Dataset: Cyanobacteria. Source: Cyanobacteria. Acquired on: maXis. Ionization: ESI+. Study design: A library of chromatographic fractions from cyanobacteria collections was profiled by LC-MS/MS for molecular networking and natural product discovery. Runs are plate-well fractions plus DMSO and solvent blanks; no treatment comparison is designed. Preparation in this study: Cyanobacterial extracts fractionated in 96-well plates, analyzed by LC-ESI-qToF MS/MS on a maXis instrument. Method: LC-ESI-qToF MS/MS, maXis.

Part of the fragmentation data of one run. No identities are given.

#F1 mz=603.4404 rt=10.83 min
122.1545;64 156.1455;26 159.0437;31 173.1613;37 227.0580;33 243.2417;34
260.2614;27 265.0592;24 266.0877;33 293.3593;22 301.3607;23 375.4084;25
402.1379;30 439.4593;23 535.6620;26 536.2171;22 571.6270;25 583.0872;26
600.6335;24 601.5721;45 601.6400;46 601.7477;100

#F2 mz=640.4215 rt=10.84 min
132.1058;37 133.1489;38 159.0368;45 161.0464;41 169.1670;37 227.0588;35
291.2594;39 371.1470;37 383.4347;40 385.4291;47 403.4240;37 471.4827;39
483.5799;46 559.4656;40 569.5933;100 569.6345;37 608.1542;42 637.5680;36
638.1813;48 638.2819;36 638.6105;38 638.9163;52

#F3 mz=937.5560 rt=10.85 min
227.0633;5 441.5127;6 455.5309;22 456.5443;9 497.5435;6 515.6293;5
522.8479;100 523.8511;54 524.8610;4 558.4799;7 595.5789;5 659.6700;9
660.6841;6 661.6921;5 681.6758;7 775.9084;6 798.9155;5 934.0749;9
934.9006;4 935.0619;7 935.1707;6 936.0486;5

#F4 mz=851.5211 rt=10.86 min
184.1603;32 227.0611;51 243.1663;30 343.2632;49 348.3488;30 384.2068;33
395.4709;45 413.3707;35 438.7119;68 531.6495;32 539.5813;99 540.5811;36
611.6291;63 612.6418;37 625.6447;36 627.8041;32 667.7196;59 715.8526;31
763.8238;100 764.8352;92 833.9412;36 834.9440;60

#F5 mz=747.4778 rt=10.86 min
159.1935;45 165.2058;44 173.0729;44 187.2255;40 227.0584;74 238.2976;49
296.2474;43 313.3408;50 319.3775;44 333.3536;50 395.3759;49 404.4441;41
435.4747;62 606.7607;42 673.6015;41 676.8841;42 681.5533;48 683.0508;46
725.9059;45 729.8533;57 744.9437;76 745.7762;100

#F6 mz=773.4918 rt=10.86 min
227.0617;55 230.2752;14 236.2626;15 311.3495;14 321.3157;15 345.4124;14
363.1019;26 431.1151;45 465.4937;17 499.1493;23 505.1938;15 522.8487;18
533.6173;18 567.1627;30 668.8297;15 669.8394;16 685.8339;17 758.9500;24
770.8513;18 770.9827;35 771.8557;100 771.9767;21

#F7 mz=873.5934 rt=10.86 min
159.0393;12 184.1684;10 227.0564;10 315.3077;22 363.0992;11 380.8935;7
437.2878;8 438.7146;45 439.7203;24 441.5098;85 442.5148;36 443.5119;10
450.3422;7 453.4779;7 455.5314;100 456.5385;22 499.6584;7 522.8446;11
567.1742;8 629.7658;9 635.2026;7 871.9748;11

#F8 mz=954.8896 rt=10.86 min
184.9770;4 233.0901;4 295.0357;4 321.3478;4 400.4108;4 455.5277;6
456.5368;6 460.4951;4 522.6504;6 522.8473;100 523.8542;43 523.9229;4
524.8575;13 538.8061;4 551.5084;4 551.6815;4 557.5038;4 611.5509;4
623.1989;4 763.8078;4 782.9839;4 875.9972;4

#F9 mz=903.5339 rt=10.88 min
227.0585;18 438.7132;27 441.5047;11 456.5377;11 485.5934;35 515.4899;22
516.4995;14 520.4910;19 545.4777;16 547.5307;39 548.5363;23 575.5405;100
576.5426;39 605.5259;39 606.5301;23 623.5497;34 624.5503;11 635.1777;15
661.6163;33 662.6249;16 883.9514;22 901.9815;48

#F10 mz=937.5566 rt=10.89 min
146.1562;7 201.0520;7 222.1343;7 227.0614;13 441.5020;14 455.5296;47
456.5348;38 488.4318;8 522.8467;100 523.8475;30 524.8536;13 551.6161;9
561.4996;8 659.6758;30 660.6779;7 681.6693;15 682.6763;8 798.8980;9
934.0553;12 934.1829;8 935.0459;12 935.1031;10

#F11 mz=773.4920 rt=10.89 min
52.0355;10 212.1760;11 227.0598;44 266.0926;10 317.3697;12 349.4222;10
363.0969;16 498.6100;14 499.1344;22 529.6497;16 635.1796;18 651.7152;10
666.7743;10 668.8194;11 708.8266;11 737.9614;14 753.9704;11 758.9531;30
759.9562;12 770.9200;18 770.9681;13 771.8572;100

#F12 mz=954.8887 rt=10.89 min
135.1034;5 157.0642;5 227.0566;14 325.3846;6 329.2922;6 339.0736;6
363.1009;12 441.4338;5 455.5305;8 522.8481;100 523.8508;54 524.8569;18
525.8639;7 584.1672;5 593.1068;6 673.6115;5 702.8399;6 768.7537;7
822.2409;5 823.9600;5 845.2954;5 952.0863;9

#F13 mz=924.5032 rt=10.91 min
227.0039;24 277.2234;21 441.3994;30 442.4057;23 522.3394;22 527.3473;22
551.3345;49 552.3368;30 553.3412;22 569.3471;26 570.3525;22 595.3364;43
597.3461;20 627.3666;86 628.3669;35 645.3809;100 646.3903;74 683.4391;30
919.7775;23 920.7807;20 921.7769;34 922.2246;46

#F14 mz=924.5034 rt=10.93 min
226.9486;52 227.2011;20 362.9191;21 522.6012;26 551.2041;100 552.2092;51
553.2075;20 555.2528;19 569.2161;39 570.2166;27 583.8835;21 595.1892;27
601.2444;39 602.2410;18 627.2205;39 645.2333;89 646.2352;39 647.2499;25
683.2825;38 684.2834;19 893.5281;19 922.0016;28

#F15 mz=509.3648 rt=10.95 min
134.1015;10 153.0919;18 229.1198;10 239.1668;11 256.1234;9 295.2220;10
306.8932;16 333.2802;10 381.1827;13 421.3282;21 441.2961;58 441.8335;12
442.3054;14 450.2059;12 466.5129;14 469.3391;12 506.8104;9 507.1961;10
507.3283;100 507.4086;17 507.4384;10 507.8037;41

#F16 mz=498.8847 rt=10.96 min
133.1032;9 134.0670;8 158.9619;16 159.9706;8 172.0695;8 184.8861;14
203.1115;8 226.9527;100 252.8723;8 362.9364;10 363.9490;11 399.2633;9
430.9124;10 455.3131;50 456.3245;19 463.7943;9 495.5715;12 496.3452;12
496.5464;10 497.2684;15 497.3248;12 497.3660;8

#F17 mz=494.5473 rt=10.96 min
147.1153;8 158.9686;11 182.9987;9 184.2014;11 187.0430;8 217.1299;8
226.9510;44 230.1675;8 242.2824;8 293.1432;9 294.9348;11 307.8071;8
395.1700;9 430.9061;11 433.4693;8 447.3654;8 455.3107;100 456.3162;14
464.2787;11 491.3432;9 492.2789;8 492.3112;8

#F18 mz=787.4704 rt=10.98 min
136.1116;35 207.1645;36 226.9512;58 360.2448;36 369.1954;37 401.9635;43
430.9054;47 447.8977;41 457.3188;37 474.3740;46 515.8928;71 522.5985;60
533.2652;76 584.4167;42 584.8881;40 636.8033;36 652.5789;39 717.4891;37
783.6182;36 784.5414;59 784.6161;46 785.5037;100

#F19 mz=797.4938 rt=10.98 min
119.1025;34 201.1617;39 221.1984;38 226.9498;47 252.8772;42 379.9180;38
414.2091;36 455.3066;35 457.8723;37 475.4466;36 495.2842;70 496.2951;39
504.3441;38 543.2963;100 544.2980;38 593.8019;36 663.8423;35 698.5474;41
705.4487;36 794.5415;64 794.5827;42 795.6848;47

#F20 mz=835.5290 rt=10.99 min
226.9514;100 311.0870;28 419.3230;29 421.2785;35 442.3073;29 498.8995;42
522.5888;36 539.3195;46 558.2031;35 565.9677;29 566.8897;89 579.3151;29
581.3174;29 702.8715;29 747.4935;34 765.9214;27 771.4824;39 773.5117;64
831.7068;33 833.1940;28 833.5316;37 833.6298;30

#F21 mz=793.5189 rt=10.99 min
105.0682;36 159.1198;28 185.0462;33 201.1561;27 219.8950;36 226.9545;100
265.9733;31 320.8567;31 357.1127;34 363.1365;28 388.8492;37 416.0906;29
477.3318;28 543.2955;75 595.3791;39 705.4473;41 706.4531;29 727.4711;28
775.5312;33 789.5036;33 790.5337;39 791.5067;41

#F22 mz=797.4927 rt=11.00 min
159.0607;29 226.9538;62 320.8645;31 389.2031;27 430.9129;36 438.5045;41
441.3025;48 495.2919;53 499.3205;31 543.2974;100 626.4559;27 664.4435;28
705.4534;31 727.4713;29 793.5450;55 793.5967;45 794.4752;29 794.5524;59
795.4580;31 795.5472;55 795.5601;73 795.6301;30

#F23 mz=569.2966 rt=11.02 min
131.0721;21 136.1118;24 158.9620;28 203.1116;35 226.9517;90 228.9584;30
265.9604;23 305.1489;24 311.3403;29 362.9225;100 405.1385;24 430.9161;36
498.4092;28 501.3398;31 503.3711;22 510.5990;29 514.2436;22 527.4604;29
554.5612;24 567.3524;22 567.4008;23 567.6456;25

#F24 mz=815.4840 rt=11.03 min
122.0991;9 191.1096;12 226.9543;17 243.0949;9 270.1429;9 351.2668;9
403.3581;11 475.3217;9 493.2836;9 513.3281;11 520.4498;9 533.2708;23
534.2693;12 563.3056;11 609.4500;13 744.5145;10 747.4993;45 748.5079;10
749.5143;14 812.5568;10 813.2279;10 813.5125;100

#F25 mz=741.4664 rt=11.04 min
109.1007;37 149.0991;40 157.0591;45 167.0938;43 176.0818;40 177.1609;37
191.0697;39 215.1726;36 226.9459;52 241.0883;46 263.2302;44 279.1166;56
286.2503;42 300.9604;41 439.2756;37 461.2505;38 469.9145;55 569.4986;36
737.4976;59 738.5099;64 739.4106;37 739.5037;100

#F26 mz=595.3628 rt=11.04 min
130.1669;64 141.0480;40 149.0213;38 183.1011;40 184.8774;40 189.0900;41
226.9519;94 282.3177;38 296.2010;53 297.3427;38 307.2490;45 456.3180;47
457.1624;47 464.5106;42 525.2905;100 547.2651;39 557.4757;42 592.3734;39
592.4213;53 593.2761;76 593.4009;58 593.4933;45

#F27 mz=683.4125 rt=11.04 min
145.1163;58 149.1282;38 151.0764;46 153.1037;42 235.1704;42 243.9458;36
266.9955;46 312.2946;46 333.9474;45 345.1135;38 362.9313;36 383.3227;37
399.2891;39 407.1440;38 482.3680;36 541.5629;37 546.3902;38 599.2082;39
639.4742;40 681.3810;40 681.4808;76 681.5444;100

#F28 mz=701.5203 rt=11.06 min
158.9642;29 226.9524;78 362.9267;33 387.2973;100 388.3028;38 430.9164;31
459.3200;63 473.3354;21 487.3513;20 498.8936;28 501.3651;57 502.3845;23
515.3777;24 543.4211;22 566.8898;26 599.4411;55 600.4396;48 627.4828;20
669.4714;27 669.9637;24 698.4850;20 699.4718;22

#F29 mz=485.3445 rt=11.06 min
138.1346;13 219.0579;11 221.1187;11 232.1433;17 265.9622;16 311.0909;16
331.1714;15 359.1582;15 373.3372;11 412.9953;13 441.3337;100 442.3286;58
442.4318;12 443.3407;25 447.2463;12 468.3570;12 479.2648;16 482.2614;27
482.4746;11 483.2702;26 483.3559;14 483.3952;13

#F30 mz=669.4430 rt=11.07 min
179.0677;23 226.9518;62 228.1550;27 235.0939;22 243.1772;31 265.9641;24
268.3074;23 283.2634;22 350.3756;23 370.3170;25 446.2956;27 463.3099;24
479.3781;26 486.3796;23 532.3575;23 566.8842;23 572.4465;23 590.2096;27
598.4625;33 637.3616;24 666.4819;26 667.4033;100

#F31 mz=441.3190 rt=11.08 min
160.1264;5 171.0604;5 175.0366;28 226.9538;7 236.9250;5 262.1780;5
275.1140;5 282.1933;5 304.9711;4 306.8976;5 311.2871;4 319.2341;4
371.1564;6 395.2247;5 420.7639;5 421.4296;5 422.9999;5 437.2374;4
438.2456;9 438.5021;100 439.2381;13 439.5069;89

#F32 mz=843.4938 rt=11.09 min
137.0978;42 210.1167;44 226.9492;100 254.0759;39 275.1205;39 277.1312;38
345.2421;39 405.1978;38 413.2784;38 420.3680;44 423.2675;38 427.2420;41
428.3006;40 441.2867;64 441.3226;38 519.3641;39 520.4033;37 568.8743;38
641.8151;44 840.7683;47 841.5250;59 841.5900;75

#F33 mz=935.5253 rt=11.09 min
226.9536;11 264.9372;8 362.9215;12 419.3505;25 455.3177;17 476.2593;10
503.2417;50 504.2455;17 522.5950;100 523.5995;11 549.2659;11 595.2844;14
596.2968;8 607.2494;13 608.2668;11 625.2748;12 655.3046;17 693.2924;29
694.2861;9 814.5193;9 932.5889;11 933.6038;29

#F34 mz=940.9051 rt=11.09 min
145.1016;5 153.0511;7 158.9646;5 226.9525;13 308.9565;5 352.9091;6
419.3497;49 420.3545;7 428.3789;7 448.0963;5 504.2506;6 522.5967;100
523.5977;65 524.6013;17 566.9261;6 568.4150;5 663.3713;5 694.2907;6
852.6074;6 936.5699;6 937.5817;8 938.5608;6

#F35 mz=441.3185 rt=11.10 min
85.9648;4 107.9749;5 139.0767;5 158.9666;4 175.0357;22 193.0866;5
217.1273;5 273.0983;5 308.0136;4 329.7350;4 336.2501;4 350.1788;5
363.3006;4 372.1736;9 399.2321;4 399.2627;8 407.2206;5 438.2408;13
438.5044;100 439.2516;5 439.3144;11 439.5093;48

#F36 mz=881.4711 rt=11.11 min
200.9450;8 209.1261;8 226.9532;13 289.1130;7 336.0859;8 339.1833;7
438.5018;14 476.1121;7 515.2375;7 522.5955;10 533.2711;10 534.2715;8
549.4838;10 575.2685;15 611.4594;10 813.5132;100 814.5161;58 815.5202;22
816.5258;10 877.6497;19 878.6530;16 879.6549;14

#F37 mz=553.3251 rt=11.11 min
127.0345;7 166.0947;7 188.1008;7 211.1167;6 249.2180;8 254.3210;7
265.9639;7 269.2214;9 298.3424;10 345.9128;7 385.1569;7 441.2221;9
497.2782;100 497.3675;8 498.2822;37 499.2820;12 519.3157;7 538.2966;8
550.3472;7 550.6274;18 551.3536;54 551.6379;17

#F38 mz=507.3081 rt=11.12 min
139.0791;43 155.0257;38 196.0411;42 229.0671;38 256.2957;35 263.1722;34
270.3218;42 296.2355;46 333.2352;38 343.1385;38 371.1685;43 389.8595;36
391.1848;33 417.3891;39 421.2307;45 437.2338;77 441.2877;39 442.2964;33
496.8737;38 504.4056;49 504.5042;100 505.3823;39

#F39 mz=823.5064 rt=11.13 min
101.0439;48 147.0728;44 151.1854;43 165.1986;40 219.1362;40 290.3566;42
300.9760;41 403.4610;47 430.2501;41 521.4380;50 524.4409;43 535.3717;46
543.4183;100 544.4367;42 556.9868;47 587.6345;43 589.6150;63 779.7405;41
802.7977;64 820.8098;74 821.6776;50 821.7880;69

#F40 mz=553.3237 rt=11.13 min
97.1231;10 111.1463;7 139.0742;7 199.1397;10 200.1494;8 255.2290;7
259.1744;7 362.9990;8 380.3382;7 391.2924;9 420.9947;7 481.3456;8
485.4679;7 487.4829;7 497.3954;100 498.3994;33 499.3983;15 549.7529;7
550.7597;48 551.1725;8 551.4800;83 551.7690;21

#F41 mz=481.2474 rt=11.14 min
149.0588;22 150.0593;30 189.0661;21 226.9958;23 228.2781;24 247.1911;21
292.3372;26 294.2529;24 313.1690;22 318.3859;27 393.8795;23 411.8398;28
416.4209;23 430.9150;22 439.4291;30 441.4031;100 443.3994;21 446.3693;23
467.4172;26 474.4187;25 479.3719;37 479.4157;21

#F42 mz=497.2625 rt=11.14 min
158.9997;12 215.1911;21 216.1938;18 227.0063;100 228.0091;18 257.2809;11
359.1488;12 389.4049;9 391.1980;10 427.7395;13 433.2402;9 455.4305;20
456.2236;10 456.4307;30 463.8841;13 465.8736;9 494.6511;38 494.6752;35
495.3738;16 495.4951;23 495.6529;16 495.6885;40

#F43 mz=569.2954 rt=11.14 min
133.1553;31 138.0386;32 147.0921;30 159.0013;59 185.1700;37 215.1941;34
227.0056;71 245.1550;35 313.3400;30 337.2242;32 358.3232;30 363.0127;100
392.4706;30 422.2903;29 431.0196;49 433.0331;29 481.3063;30 484.3021;30
521.6174;31 525.5458;32 534.4786;30 567.4019;30

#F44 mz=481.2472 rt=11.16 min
167.1072;24 217.1018;24 224.1020;23 256.3206;21 258.3257;25 265.2041;20
292.2281;31 312.1551;23 329.3460;24 340.7821;28 343.2078;20 393.3026;24
397.2480;20 413.3610;19 419.4886;20 421.3128;19 435.4674;20 436.3816;22
441.3976;100 443.4350;26 469.2172;28 478.4762;22

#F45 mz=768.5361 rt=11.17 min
159.0020;26 227.0011;73 236.2022;20 309.3147;42 337.3528;34 353.2695;18
363.0074;19 431.0201;39 434.0688;17 473.4204;24 474.4974;20 493.3906;100
499.0208;29 521.4257;43 567.0165;31 571.6056;19 589.6115;18 611.6172;17
703.0203;16 722.9688;16 753.9158;17 766.7148;16

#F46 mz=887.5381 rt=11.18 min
226.9512;29 265.9695;17 430.9136;17 441.2996;19 455.3091;25 456.3154;20
473.2368;27 515.2420;22 516.2530;24 533.2550;19 547.2693;19 575.2653;100
576.2676;41 577.2675;22 593.2751;22 609.2683;25 610.2708;26 810.5446;23
827.5469;43 828.5547;17 885.5511;42 885.7320;20

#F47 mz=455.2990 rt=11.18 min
100.9783;19 182.8861;17 187.0380;16 187.1306;23 202.8966;21 228.2699;20
255.1536;20 259.0755;20 285.0031;17 289.0863;21 315.1735;18 331.0594;21
352.2862;16 412.3093;17 413.2682;23 414.2770;19 452.5173;88 452.8080;20
453.2361;53 453.3084;44 453.3586;17 453.5203;100

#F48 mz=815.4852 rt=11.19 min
145.0927;34 151.1330;37 203.1490;36 214.0913;40 226.9523;100 227.2084;35
281.2659;42 490.1825;37 493.4202;36 522.6030;74 533.3928;37 566.8906;34
714.5354;48 747.4883;35 747.5411;34 748.5042;82 749.5086;37 811.5548;45
812.7045;49 813.5234;75 813.5469;39 813.6414;39

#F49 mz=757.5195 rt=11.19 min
143.0883;33 163.0745;31 226.9505;100 265.9672;42 267.2335;42 337.1160;32
350.3431;32 351.1594;37 369.1854;37 415.3091;39 419.2770;31 431.9222;39
454.3380;32 466.3320;54 486.9102;33 557.3735;35 577.3058;35 600.4816;34
631.4085;34 710.6264;35 740.6682;39 755.4658;62

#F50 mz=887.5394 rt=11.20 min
226.9551;75 430.9153;41 441.3008;38 455.3109;28 459.2148;38 469.3293;52
470.3298;47 487.2497;27 523.6130;43 533.2526;34 547.2683;34 549.2481;31
575.2718;100 576.2688;66 609.2733;27 815.5087;27 827.5479;83 828.5466;48
869.5505;31 883.7073;31 885.5536;82 885.7360;33

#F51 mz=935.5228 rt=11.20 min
226.9512;22 260.2232;8 362.9243;11 412.4164;9 441.3073;10 503.2435;100
504.2451;35 505.2624;12 522.5989;33 536.2272;9 539.2454;12 547.2325;8
606.2826;13 607.2537;36 608.2620;10 655.3163;9 660.3006;8 693.2900;53
694.2988;19 728.8316;8 932.7169;8 933.5826;9

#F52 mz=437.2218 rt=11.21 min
134.0994;34 149.0190;36 173.0370;28 197.9713;28 221.1516;29 253.8801;50
300.9675;26 301.0159;30 307.3050;24 320.8629;21 371.1709;19 388.8463;35
423.3901;27 433.2877;32 434.2917;72 435.0874;30 435.2187;30 435.2869;100
435.3656;26

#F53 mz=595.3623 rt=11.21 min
116.1072;24 184.8911;25 215.0852;24 226.9509;48 243.1137;25 252.8720;26
315.9650;25 320.8728;25 327.1346;28 430.9228;30 441.2168;24 469.2713;24
507.2817;26 525.3060;100 526.2907;29 562.3673;28 568.2839;36 591.4866;28
592.5204;40 592.6403;34 593.2764;25 593.4763;30

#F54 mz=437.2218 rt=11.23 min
147.1578;45 165.0533;54 175.0846;39 212.1283;36 238.1386;42 251.1191;42
301.0287;37 303.0732;38 303.2326;37 319.3679;35 349.2496;33 358.3469;35
361.3183;54 371.2457;40 373.0498;35 388.9377;37 399.2077;41 434.3318;35
434.3877;100 435.3228;29 435.3919;95

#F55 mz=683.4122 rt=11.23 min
107.9924;74 163.1512;61 207.0898;70 227.0034;68 238.0434;64 247.2764;64
249.2867;80 257.1732;84 297.3573;100 319.2896;74 341.1142;79 366.0174;58
376.3324;91 387.3835;58 390.3532;79 399.3072;78 613.4620;59 649.5515;68
680.6187;68 680.7185;66 681.6374;71 681.7293;82

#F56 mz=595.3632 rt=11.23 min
184.9417;38 185.1164;36 257.0200;30 271.2225;31 311.2567;33 315.1455;46
317.3330;37 392.0027;30 459.0096;35 511.5130;30 525.4200;100 526.4037;36
530.5715;31 537.6047;31 541.6041;32 552.1279;32 554.4922;37 557.5476;34
592.6490;36 593.3774;31 593.4163;55 593.5421;54

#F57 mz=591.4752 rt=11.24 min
135.1499;30 151.1173;39 173.1149;32 189.1762;30 218.9719;34 233.2434;29
291.2637;30 311.3375;36 318.3372;30 385.3906;30 388.9349;30 425.2211;30
469.4563;32 509.4007;36 518.6820;30 525.4109;100 554.5016;30 560.9885;32
588.8962;33 589.5015;36 589.5633;66 589.6411;46

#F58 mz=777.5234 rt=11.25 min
159.0379;30 227.0601;48 265.2389;18 283.1952;20 360.9463;18 363.1014;21
371.2737;28 372.2755;19 373.2921;29 441.2158;18 473.2023;19 494.5094;19
538.1815;18 646.8115;19 773.8859;41 773.9636;53 774.8906;36 774.9611;19
775.2448;40 775.8248;29 775.9061;100 775.9656;35

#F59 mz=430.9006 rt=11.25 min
64.9316;11 95.1321;11 137.1622;13 138.1630;11 147.1927;10 149.0922;12
153.1256;14 159.0403;17 159.1917;12 161.1012;11 164.2010;11 165.1727;79
166.1813;15 175.1603;10 175.1953;20 177.1750;16 191.2045;13 227.0610;100
289.3572;12 303.3010;10 367.4094;13 374.4430;10

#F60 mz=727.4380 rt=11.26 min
138.1653;52 187.2410;57 227.0607;86 262.2840;62 282.2178;56 302.2999;57
319.3725;52 361.3132;55 393.3542;79 417.4396;52 419.3860;52 429.4759;54
591.7615;72 591.8123;52 653.7883;54 653.8232;91 685.7673;100 696.1212;53
709.9496;60 723.8457;68 724.8721;65 725.7405;90

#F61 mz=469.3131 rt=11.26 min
116.1109;41 130.0495;31 158.1736;34 159.1566;29 184.9762;35 215.2439;48
223.2599;50 227.0604;62 227.8339;30 234.8459;29 261.2566;29 266.0869;100
273.2181;32 284.9499;30 295.1746;33 337.3146;44 377.3955;37 399.1711;30
406.4303;50 450.4753;35 467.3134;54 467.4090;32

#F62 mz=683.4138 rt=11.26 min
147.0715;45 243.2944;44 259.2591;53 342.1923;56 387.4745;50 392.3913;54
399.4629;44 401.4235;72 429.2887;47 509.6057;43 594.8088;44 598.6894;42
602.5580;45 613.4597;43 613.6371;97 619.6332;41 657.8135;43 679.8083;55
679.8918;44 680.7812;71 681.7424;48 681.7862;100

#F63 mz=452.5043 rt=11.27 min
175.0945;59 184.9789;62 216.1931;55 315.3051;67 319.3049;77 333.3100;70
338.0078;55 372.3274;49 385.3726;62 405.3314;52 413.4652;85 419.9406;58
432.5076;55 448.4412;62 449.4945;84 450.5012;100 450.9613;59
